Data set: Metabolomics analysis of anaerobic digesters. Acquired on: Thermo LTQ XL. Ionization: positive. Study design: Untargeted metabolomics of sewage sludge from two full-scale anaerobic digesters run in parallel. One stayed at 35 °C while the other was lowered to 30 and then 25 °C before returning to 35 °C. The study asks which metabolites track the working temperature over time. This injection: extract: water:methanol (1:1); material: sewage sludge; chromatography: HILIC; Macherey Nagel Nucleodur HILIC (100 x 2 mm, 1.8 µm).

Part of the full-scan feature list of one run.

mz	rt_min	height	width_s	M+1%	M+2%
380.336	0.70	2.5e4	5	-	-
394.352	0.70	2.1e4	5	-	-
366.285	0.70	2.0e4	5	-	-
363.310	0.70	1.9e4	4	-	-
216.159	0.70	1.5e4	6	-	-
368.264	0.70	1.2e4	4	-	-
209.153	0.70	1.1e4	11	-	-
408.368	0.70	1.1e4	6	-	-
258.242	0.71	2.4e5	4	12	-
584.559	0.71	7.7e4	4	46	-
570.544	0.71	7.5e4	4	35	-
228.195	0.71	6.9e4	5	8	-
221.174	0.71	2.9e4	5	-	-
556.529	0.71	2.6e4	5	-	-
424.326	0.71	2.6e4	4	-	-
149.022	0.71	2.3e4	11	-	-
235.190	0.71	1.7e4	6	-	-
352.305	0.71	1.1e4	3	-	-
322.222	0.71	1.1e4	5	-	-
380.263	0.71	1.0e4	6	-	-
542.514	0.71	1.0e4	5	-	-
582.545	0.71	9.5e3	4	-	-
298.273	0.71	8.8e3	8	-	-
59.060	0.73	1.6e5	8	-	-
159.043	0.73	7.8e4	9	-	-
142.016	0.73	3.3e4	9	-	-
482.367	0.73	3.1e4	5	-	-
124.087	0.73	9.9e3	16	-	-
207.159	0.74	2.8e5	5	7	-
243.170	0.74	8.0e4	3	-	-
231.159	0.74	7.9e4	6	-	-
224.185	0.74	4.2e4	5	-	-
438.378	0.74	2.3e4	5	29	-
271.151	0.74	2.0e4	5	-	-
279.216	0.74	1.8e4	6	-	-
173.117	0.74	1.8e4	5	-	-
335.278	0.74	8.1e3	5	-	-
144.982	0.76	1.1e5	5	-	-
440.321	0.76	6.7e4	5	-	-
249.169	0.76	6.1e4	4	-	-
191.127	0.76	5.3e4	4	-	-
146.980	0.76	3.8e4	7	-	-
244.227	0.76	3.8e4	4	-	-
208.154	0.76	2.9e4	4	-	-
598.452	0.76	2.5e4	4	-	-
266.196	0.76	2.4e4	5	-	-
289.200	0.76	2.2e4	7	-	-
540.410	0.76	1.9e4	5	-	-
656.494	0.76	1.8e4	4	-	-
179.972	0.76	1.4e4	6	-	-
227.164	0.76	1.1e4	4	-	-
105.042	0.76	1.1e4	15	-	-
287.125	0.76	9.4e3	4	-	-
324.238	0.77	1.0e5	6	-	-
382.280	0.77	9.7e4	5	16	-
498.363	0.77	5.6e4	6	33	-
424.363	0.77	3.8e4	3	-	-
672.488	0.77	3.1e4	6	59	-
115.075	0.77	2.7e4	7	-	-
172.133	0.77	2.2e4	5	-	-
329.193	0.77	1.8e4	5	-	-
403.208	0.77	9.5e3	4	-	-
193.143	0.79	3.3e5	3	-	-
64.015	0.79	3.1e5	5	-	-
273.167	0.79	9.7e4	4	-	-
482.405	0.79	3.4e4	5	-	-
496.420	0.79	1.9e4	3	-	-
272.258	0.80	3.0e5	4	12	-
428.321	0.80	1.1e5	3	-	-
295.211	0.80	1.1e5	3	-	-
389.250	0.80	9.7e4	4	-	-
732.546	0.80	8.9e4	4	-	-
370.280	0.80	8.7e4	3	-	-
556.404	0.80	8.2e4	5	23	-
331.209	0.80	8.1e4	3	-	-
512.414	0.80	7.3e4	3	-	-
660.490	0.80	6.6e4	3	-	-
297.242	0.80	6.1e4	4	-	-
400.291	0.80	5.9e4	3	-	-
526.430	0.80	5.6e4	3	-	-
259.151	0.80	5.4e4	4	-	-
458.332	0.80	4.6e4	3	-	-
114.091	0.80	4.4e4	6	-	-
447.292	0.80	4.2e4	3	-	-
570.456	0.80	4.1e4	3	-	-
730.532	0.80	3.5e4	4	-	-
311.221	0.80	3.5e4	4	-	-
556.442	0.80	3.5e4	5	-	-
289.162	0.80	2.8e4	4	-	-
484.347	0.80	2.1e4	3	-	-
302.269	0.80	1.8e4	4	-	-
426.305	0.80	1.8e4	4	-	-
387.235	0.80	1.7e4	6	-	-
198.148	0.80	1.7e4	4	-	-
217.143	0.80	1.4e4	7	-	-
226.180	0.80	1.2e4	6	-	-
542.389	0.80	1.1e4	6	-	-
300.289	0.82	9.7e4	3	-	-
585.425	0.82	8.5e4	4	59	-
614.446	0.82	7.9e4	5	39	-
